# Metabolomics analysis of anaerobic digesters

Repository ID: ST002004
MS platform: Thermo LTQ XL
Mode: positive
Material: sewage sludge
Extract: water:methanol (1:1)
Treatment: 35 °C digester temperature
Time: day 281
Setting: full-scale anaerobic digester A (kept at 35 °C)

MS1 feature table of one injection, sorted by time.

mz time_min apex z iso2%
218.943 9.45 1.4e4 - -
189.123 9.45 1.4e4 - -
348.052 9.45 1.3e4 - -
194.622 9.45 1.2e4 - -
407.187 9.45 1.2e4 - -
183.047 9.45 1.2e4 - -
217.004 9.45 1.1e4 - -
378.321 9.45 1.1e4 - -
284.084 9.45 9.8e3 - -
136.940 9.46 2.1e5 - -
256.973 9.46 2.6e4 - -
223.074 9.46 1.6e4 - -
262.981 9.46 1.1e4 - -
222.004 9.47 2.0e4 - -
122.964 9.47 1.1e4 - -
165.013 9.47 9.6e3 - -
77.071 9.47 7.6e3 - -
243.287 9.47 7.3e3 - -
391.283 9.49 1.2e4 - -
324.992 9.49 7.8e3 - -
60.044 9.50 3.7e5 - -
158.012 9.50 2.6e4 - -
112.895 9.50 2.5e4 - -
294.929 9.50 2.1e4 - -
423.162 9.50 1.3e4 - -
114.892 9.50 7.5e3 - -
218.033 9.52 4.1e4 - -
435.250 9.52 2.2e4 - -
212.086 9.52 2.2e4 - -
309.095 9.52 1.5e4 - -
286.098 9.52 1.1e4 - -
315.031 9.52 1.0e4 - -
199.180 9.52 9.8e3 - -
406.202 9.52 9.1e3 - -
177.142 9.52 7.8e3 - -
241.049 9.53 1.2e4 - -
263.178 9.53 9.3e3 - -
150.094 9.53 8.7e3 - -
118.086 9.55 7.2e4 - -
325.072 9.55 5.3e4 - -
219.133 9.55 4.3e4 - -
326.067 9.55 4.1e4 - -
222.151 9.55 1.0e4 - -
411.321 9.55 9.2e3 - -
480.279 9.55 8.3e3 - -
100.112 9.55 7.2e3 - -
193.144 9.56 7.8e3 - -
138.938 9.58 2.3e4 - -
419.276 9.58 1.5e4 - -
567.328 9.58 1.1e4 - -
220.075 9.58 8.1e3 - -
285.973 9.58 7.3e3 - -
523.301 9.59 2.3e4 - -
467.188 9.59 1.1e4 - -
324.062 9.59 7.2e3 - -
163.132 9.59 7.2e3 - -
104.992 9.62 4.5e4 - -
364.284 9.62 2.5e4 - -
269.099 9.62 8.9e3 - -
136.940 9.64 2.4e5 - -
286.105 9.64 3.4e4 - -
384.081 9.64 2.9e4 - -
105.042 9.64 1.7e4 - -
274.176 9.64 1.4e4 - -
382.028 9.64 1.1e4 - -
79.991 9.64 9.1e3 - -
130.158 9.65 7.9e4 - -
203.139 9.65 6.2e4 - -
145.108 9.65 2.1e4 - -
316.985 9.65 1.5e4 - -
158.985 9.65 9.3e3 - -
307.042 9.65 8.2e3 - -
60.044 9.67 3.9e5 - -
165.109 9.67 1.2e5 - -
219.017 9.67 7.5e4 - -
81.987 9.67 4.4e4 - -
297.991 9.67 2.3e4 - -
463.302 9.67 2.1e4 - -
104.107 9.67 1.9e4 - -
105.042 9.67 1.7e4 - -
256.964 9.67 1.2e4 - -
77.004 9.67 8.7e3 - -
254.156 9.68 1.2e4 - -
124.095 9.68 9.7e3 - -
709.446 9.68 9.4e3 - -
96.922 9.68 8.5e3 - -
120.966 9.70 1.3e5 - -
391.284 9.70 9.3e3 - -
83.060 9.70 9.1e3 - -
202.969 9.70 8.7e3 - -
74.096 9.71 1.4e5 - -
112.895 9.71 1.5e4 - -
81.044 9.71 8.1e3 - -
88.075 9.73 1.2e5 - -
370.013 9.73 2.8e4 - -
207.158 9.73 1.3e4 - -
370.295 9.73 1.3e4 - -
306.263 9.73 8.9e3 - -
164.099 9.73 8.8e3 - -
306.050 9.73 8.1e3 - -
